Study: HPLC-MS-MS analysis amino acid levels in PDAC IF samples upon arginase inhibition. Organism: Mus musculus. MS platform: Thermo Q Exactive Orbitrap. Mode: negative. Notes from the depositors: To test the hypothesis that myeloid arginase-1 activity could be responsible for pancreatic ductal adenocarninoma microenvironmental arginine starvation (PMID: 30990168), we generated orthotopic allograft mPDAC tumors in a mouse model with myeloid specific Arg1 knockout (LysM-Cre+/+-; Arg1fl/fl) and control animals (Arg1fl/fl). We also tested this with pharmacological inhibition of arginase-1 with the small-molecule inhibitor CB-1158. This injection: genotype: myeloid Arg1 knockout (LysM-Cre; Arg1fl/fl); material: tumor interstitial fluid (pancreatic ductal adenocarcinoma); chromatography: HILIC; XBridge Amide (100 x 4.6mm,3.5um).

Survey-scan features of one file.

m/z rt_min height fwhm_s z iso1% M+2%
112.0517 0.08 5.3e5 6 - - -
116.9725 0.08 4.4e5 6 - - -
141.0109 0.08 5.4e4 8 - - -
255.8222 0.11 1.7e5 6 - - -
257.8192 0.11 1.7e5 6 - - -
135.9210 0.11 1.4e5 12 - - -
299.8662 0.11 6.3e4 6 - - -
297.8692 0.11 5.6e4 6 - - -
259.8161 0.11 5.2e4 6 - - -
261.8923 0.11 4.2e4 6 - - -
263.8892 0.11 3.0e4 6 - - -
325.1845 0.11 1.3e4 109 - - -
136.8918 0.14 4.5e5 46 - - -
119.9470 0.14 3.1e5 22 - - -
153.8687 0.14 2.4e5 8 - - -
155.8658 0.14 1.7e5 8 - - -
162.9399 0.14 1.4e5 9 - - -
121.9441 0.14 1.0e5 29 - - -
143.9915 0.14 7.2e4 17 - - -
132.9002 0.14 7.1e4 46 - - -
130.9923 0.14 5.3e4 8 - - -
157.8626 0.14 2.5e4 8 - - -
154.8690 0.14 2.4e4 6 - - -
61.9866 0.14 2.3e4 12 - - -
255.9267 0.14 2.2e4 16 - - -
124.9840 0.14 1.8e4 6 - - -
215.8769 0.14 1.8e4 11 - - -
156.8659 0.14 1.7e4 8 - - -
135.8948 0.16 1.4e5 48 1 8 33
171.9470 0.16 1.9e4 26 - - -
177.9132 0.16 1.5e4 22 - - -
141.0068 0.16 1.4e4 20 - - -
142.0410 0.19 3.1e4 217 - - -
60.0197 0.19 2.9e4 12 - - -
166.0226 0.19 1.5e4 60 - - -
141.0111 0.24 7.6e4 23 - - -
105.0192 0.24 5.0e4 12 - - -
61.0203 0.24 3.9e4 11 - - -
112.0517 0.26 5.4e5 6 1 5 -
73.0296 0.26 4.8e5 14 - - -
132.8679 0.26 3.2e5 112 - - -
160.8684 0.26 5.6e4 48 - - -
121.0313 0.26 2.7e4 8 - - -
114.9206 0.26 1.9e4 19 - - -
99.0451 0.26 1.6e4 197 - - -
99.9256 0.29 1.5e4 94 - - -
89.0372 0.32 1.8e4 8 - - -
147.9467 0.34 1.6e4 77 - - -
125.9001 0.37 2.7e5 35 - - -
156.9447 0.39 3.1e4 63 - - -
60.0198 0.39 2.6e4 12 - - -
119.0308 0.39 2.3e4 29 - - -
146.9083 0.39 1.9e4 49 - - -
181.0350 0.39 1.4e4 26 - - -
158.9391 0.42 5.3e5 206 - - -
169.8341 0.42 2.6e5 48 - - -
167.8368 0.42 2.2e5 54 - - -
171.8317 0.42 1.2e5 57 - - -
236.9528 0.42 9.4e4 188 - - -
158.8710 0.42 6.7e4 63 - - -
159.9393 0.42 6.3e4 217 - - -
105.0192 0.42 5.2e4 17 - - -
173.8289 0.42 3.5e4 52 - - -
162.8662 0.42 2.8e4 35 - - -
174.9342 0.42 2.6e4 12 - - -
150.8897 0.42 1.5e4 34 - - -
130.0823 0.42 1.5e4 34 - - -
115.9208 0.42 1.4e4 103 - - -
138.8601 0.42 1.3e4 77 - - -
118.9269 0.44 1.9e4 68 - - -
237.9525 0.44 1.6e4 48 - - -
123.0564 0.47 2.6e4 211 - - -
140.9730 0.50 2.4e4 20 - - -
116.9344 0.52 9.9e4 71 - - -
117.9287 0.55 8.8e4 196 - - -
120.0567 0.55 1.6e4 202 - - -
61.0212 0.57 3.7e4 9 - - -
89.0373 0.60 2.0e4 17 - - -
98.9667 0.60 1.4e4 54 - - -
105.0458 0.62 1.4e5 242 - - -
114.9206 0.62 1.8e4 28 - - -
217.0117 0.62 1.7e4 46 - - -
112.0517 0.65 5.2e5 26 - - -
114.0561 0.65 5.1e5 68 - - -
123.9021 0.65 4.4e5 15 - - -
87.0090 0.65 2.8e5 18 - - -
108.9019 0.65 2.5e5 235 - - -
127.0149 0.67 3.5e4 215 - - -
99.0085 0.67 2.3e4 9 - - -
310.9021 0.67 1.4e4 26 - - -
73.0296 0.70 4.8e5 23 - - -
176.8434 0.70 1.8e4 85 - - -
141.0265 0.73 1.7e4 46 - - -
140.6678 0.73 1.6e4 9 - - -
84.0288 0.73 1.4e4 166 - - -
163.0245 0.73 1.3e4 28 - - -
141.0113 0.75 6.3e4 31 - - -
254.9678 0.75 5.3e4 219 - - -
272.8830 0.75 3.2e4 61 - - -
119.0306 0.75 2.5e4 92 - - -
